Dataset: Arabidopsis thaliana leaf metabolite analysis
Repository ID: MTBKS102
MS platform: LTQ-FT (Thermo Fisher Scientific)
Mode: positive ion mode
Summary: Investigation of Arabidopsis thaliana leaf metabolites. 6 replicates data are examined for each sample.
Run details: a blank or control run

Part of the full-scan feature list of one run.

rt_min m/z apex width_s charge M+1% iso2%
6.56 810.888 7.3e3 50 - - -
6.56 378.028 3.9e3 7 - - -
6.57 309.993 5.9e3 9 - - -
6.57 307.996 4.8e3 28 - - -
6.59 540.612 5.2e3 6 - - -
6.60 378.039 5.8e3 15 - - -
6.63 380.032 1.5e4 15 - - -
6.63 1124.626 4.4e3 7 - - -
6.68 311.995 1.6e4 27 - - -
6.77 236.184 1.7e4 10 - - -
6.80 821.405 8.9e3 51 - - -
6.80 1126.686 7.4e3 5 - - -
6.85 810.386 7.1e3 35 - - -
6.91 380.032 1.5e4 6 - - -
6.98 376.042 9.3e3 42 - - -
6.99 249.207 1.9e4 9 - - -
7.01 821.908 5.6e3 4 - - -
7.02 1147.757 9.1e3 26 - - -
7.05 380.032 1.6e4 12 - - -
7.16 380.032 1.6e4 59 - - -
7.21 236.185 1.1e4 6 - - -
7.21 818.912 5.4e3 7 - - -
7.22 609.264 6.6e3 33 - - -
7.29 249.207 1.7e4 7 - - -
7.30 821.907 9.6e3 12 - - -
7.30 307.995 3.3e3 8 - - -
7.32 1146.753 1.4e4 25 - - -
7.34 271.188 6.0e3 20 - - -
7.35 818.411 1.1e4 7 - - -
7.37 236.184 1.6e4 27 - - -
7.37 376.031 3.6e3 8 - - -
7.38 378.038 7.0e3 11 - - -
7.38 236.186 3.6e3 12 - - -
7.40 311.001 6.2e3 14 - - -
7.46 311.996 1.0e4 3 - - -
7.46 1125.633 3.2e3 7 - - -
7.55 376.031 3.4e3 11 - - -
7.57 249.206 1.8e4 12 - - -
7.59 271.188 6.6e3 17 - - -
7.65 378.039 5.1e3 16 - - -
7.66 249.206 1.7e4 8 - - -
7.69 607.265 6.1e3 17 - - -
7.71 818.412 5.0e3 7 - - -
7.74 376.042 6.2e3 16 - - -
7.76 379.038 9.2e3 16 - - -
7.84 810.888 6.4e3 40 - - -
7.85 249.206 2.0e4 17 - - -
7.96 271.188 9.3e3 19 - - -
7.96 953.423 8.0e3 4 - - -
8.01 818.413 3.9e3 8 - - -
8.04 236.184 1.3e4 6 - - -
8.04 810.386 7.1e3 64 - - -
8.05 1103.702 1.6e4 17 - - -
8.05 377.041 1.1e4 14 - - -
8.05 611.287 8.8e3 29 - - -
8.05 1124.627 8.5e3 39 - - -
8.07 607.264 5.7e3 20 - - -
8.09 818.913 5.6e3 14 - - -
8.12 311.995 1.6e4 25 - - -
8.13 249.206 2.0e4 8 - - -
8.15 953.430 8.2e3 8 - - -
8.16 310.000 8.1e3 5 - - -
8.18 380.032 1.5e4 22 - - -
8.21 376.042 8.7e3 27 - - -
8.23 821.908 6.8e3 8 - - -
8.38 821.406 6.1e3 9 - - -
8.38 818.910 3.9e3 10 - - -
8.46 309.993 3.9e3 11 - - -
8.48 249.206 1.8e4 66 - - -
8.49 271.188 7.4e3 30 - - -
8.54 376.041 6.4e3 8 - - -
8.56 311.001 7.0e3 42 - - -
8.57 307.996 3.7e3 25 - - -
8.59 249.207 1.3e4 7 - - -
8.59 236.184 1.2e4 4 - - -
8.60 379.038 9.6e3 25 - - -
8.62 609.299 4.1e3 7 - - -
8.64 810.887 5.2e3 37 - - -
8.74 376.031 3.8e3 13 - - -
8.78 810.442 7.1e3 7 - - -
8.88 282.021 2.9e3 17 - - -
8.93 311.995 1.1e4 8 - - -
8.96 309.993 3.5e3 17 - - -
8.98 376.042 7.6e3 10 - - -
9.03 377.041 7.5e3 29 - - -
9.03 810.387 6.1e3 46 - - -
9.04 378.039 4.6e3 8 - - -
9.07 609.264 5.3e3 32 - - -
9.09 1101.644 3.9e3 10 - - -
9.11 310.000 7.3e3 8 - - -
9.12 810.888 5.7e3 26 - - -
9.21 249.207 1.2e4 6 - - -
9.21 271.188 6.3e3 5 - - -
9.25 953.421 8.0e3 14 - - -
9.26 309.993 5.4e3 3 - - -
9.31 540.612 4.8e3 8 - - -
9.34 611.287 5.3e3 6 - - -
9.42 821.907 4.6e3 6 - - -
9.43 810.386 5.6e3 20 - - -
9.43 607.265 4.1e3 6 - - -
